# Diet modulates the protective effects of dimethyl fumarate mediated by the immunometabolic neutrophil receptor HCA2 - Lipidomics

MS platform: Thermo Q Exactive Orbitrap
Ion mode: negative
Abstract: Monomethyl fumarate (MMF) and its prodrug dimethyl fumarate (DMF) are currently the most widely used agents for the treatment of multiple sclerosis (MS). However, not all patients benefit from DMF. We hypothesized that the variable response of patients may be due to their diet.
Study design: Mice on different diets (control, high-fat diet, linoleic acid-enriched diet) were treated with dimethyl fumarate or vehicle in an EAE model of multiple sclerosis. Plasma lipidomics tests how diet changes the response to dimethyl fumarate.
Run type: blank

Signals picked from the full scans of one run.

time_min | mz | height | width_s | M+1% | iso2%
9.09 | 537.285 | 2.4e4 | 6 | - | -
9.09 | 337.206 | 2.4e4 | 7 | - | -
9.09 | 532.285 | 2.4e4 | 6 | - | -
9.09 | 442.896 | 2.4e4 | 26 | - | -
9.09 | 1112.552 | 2.3e4 | 8 | - | -
9.09 | 554.278 | 2.3e4 | 6 | - | -
9.09 | 1462.514 | 2.3e4 | 11 | - | -
9.09 | 381.232 | 2.2e4 | 6 | - | -
9.09 | 704.820 | 2.1e4 | 26 | - | -
9.09 | 942.857 | 2.1e4 | 24 | - | -
9.09 | 1204.583 | 1.9e4 | 6 | - | -
9.12 | 738.892 | 7.0e4 | 27 | 11 | -
9.12 | 782.835 | 5.0e4 | 27 | - | -
9.12 | 928.841 | 3.8e4 | 16 | - | -
9.12 | 648.858 | 3.6e4 | 8 | - | -
9.12 | 497.141 | 3.4e4 | 25 | - | -
9.12 | 874.869 | 3.4e4 | 24 | - | -
9.12 | 489.397 | 3.3e4 | 33 | 49 | -
9.12 | 582.883 | 3.3e4 | 30 | - | -
9.12 | 728.863 | 3.2e4 | 24 | - | -
9.12 | 580.869 | 3.1e4 | 22 | - | -
9.12 | 442.097 | 2.8e4 | 15 | - | -
9.12 | 698.877 | 2.7e4 | 24 | - | -
9.12 | 633.116 | 2.5e4 | 25 | - | -
9.12 | 864.841 | 2.3e4 | 24 | - | -
9.12 | 664.887 | 2.3e4 | 27 | - | -
9.12 | 612.871 | 2.1e4 | 25 | - | -
9.12 | 595.862 | 2.0e4 | 24 | - | -
9.12 | 734.831 | 1.9e4 | 26 | - | -
9.12 | 834.855 | 1.9e4 | 17 | - | -
9.12 | 692.858 | 1.9e4 | 6 | - | -
9.12 | 1010.845 | 1.8e4 | 12 | - | -
9.12 | 701.104 | 1.8e4 | 26 | - | -
9.12 | 1000.816 | 1.7e4 | 10 | - | -
9.14 | 850.824 | 3.5e4 | 26 | - | -
9.14 | 660.876 | 2.6e4 | 25 | - | -
9.14 | 796.851 | 2.5e4 | 25 | - | -
9.14 | 918.812 | 2.5e4 | 12 | - | -
9.14 | 986.801 | 2.0e4 | 10 | - | -
9.14 | 772.808 | 2.0e4 | 11 | - | -
9.14 | 680.860 | 1.8e4 | 24 | - | -
9.19 | 766.866 | 1.9e4 | 22 | - | -
9.30 | 630.889 | 3.0e4 | 25 | - | -
9.35 | 741.868 | 1.9e4 | 22 | 29 | -
9.37 | 666.844 | 2.6e4 | 27 | - | -
9.42 | 605.891 | 3.4e4 | 27 | - | -
9.45 | 537.903 | 3.4e4 | 25 | - | -
9.45 | 673.879 | 2.5e4 | 24 | - | -
9.76 | 1974.115 | 6.9e4 | 9 | - | -
9.78 | 1017.542 | 7.0e4 | 8 | - | -
9.81 | 1212.490 | 5.7e4 | 9 | - | -
9.81 | 1141.530 | 5.6e4 | 12 | - | -
9.81 | 1268.499 | 5.5e4 | 9 | - | -
9.81 | 990.530 | 4.3e4 | 7 | - | -
9.81 | 378.153 | 3.6e4 | 11 | - | -
9.83 | 1025.537 | 6.2e4 | 13 | - | -
9.83 | 1403.466 | 5.8e4 | 11 | - | -
9.83 | 2220.037 | 5.5e4 | 6 | - | -
9.83 | 1093.523 | 5.3e4 | 9 | - | -
9.83 | 2289.033 | 4.9e4 | 5 | - | -
9.83 | 1073.543 | 4.6e4 | 7 | - | -
9.86 | 1358.492 | 7.1e4 | 13 | - | -
9.86 | 1076.515 | 5.7e4 | 10 | - | -
9.86 | 1272.508 | 5.7e4 | 6 | - | -
9.86 | 1494.467 | 5.3e4 | 11 | - | -
9.86 | 1468.450 | 5.1e4 | 9 | - | -
9.86 | 1280.480 | 4.7e4 | 14 | - | -
9.86 | 1426.478 | 4.6e4 | 11 | - | -
9.86 | 1471.454 | 4.1e4 | 6 | - | -
9.86 | 1007.523 | 2.5e4 | 11 | - | -
9.88 | 1613.453 | 6.6e4 | 8 | - | -
9.88 | 1559.482 | 6.1e4 | 8 | - | -
9.88 | 1536.441 | 6.0e4 | 5 | - | -
9.88 | 1413.476 | 4.8e4 | 7 | - | -
9.88 | 1345.492 | 3.9e4 | 8 | - | -
9.90 | 1491.492 | 6.3e4 | 14 | - | -
9.90 | 1419.446 | 5.1e4 | 12 | - | -
9.90 | 1390.433 | 3.3e4 | 21 | - | -
9.90 | 1230.501 | 3.1e4 | 15 | - | -
9.93 | 2074.037 | 4.1e4 | 12 | - | -
9.93 | 1457.417 | 4.0e4 | 15 | 67 | -
9.96 | 1127.436 | 5.8e4 | 10 | 43 | -
9.96 | 1005.473 | 1.8e4 | 7 | - | -
9.99 | 862.518 | 7.4e4 | 10 | 37 | -
9.99 | 1802.097 | 7.1e4 | 13 | 97 | 61
9.99 | 995.516 | 6.5e4 | 10 | 33 | -
9.99 | 1870.078 | 6.4e4 | 12 | 91 | -
9.99 | 1939.064 | 6.1e4 | 9 | 51 | -
9.99 | 1578.068 | 5.4e4 | 7 | 82 | -
9.99 | 1510.078 | 5.4e4 | 11 | - | -
9.99 | 1243.424 | 5.3e4 | 12 | - | -
9.99 | 930.504 | 5.3e4 | 10 | - | -
9.99 | 1066.480 | 4.7e4 | 10 | - | -
9.99 | 1134.469 | 4.6e4 | 12 | - | -
9.99 | 1111.458 | 4.2e4 | 10 | - | -
9.99 | 1379.401 | 4.1e4 | 5 | - | -
9.99 | 1646.059 | 4.0e4 | 8 | - | -
9.99 | 980.497 | 3.7e4 | 12 | - | -
9.99 | 839.510 | 3.6e4 | 11 | - | -
9.99 | 1179.446 | 2.7e4 | 12 | - | -
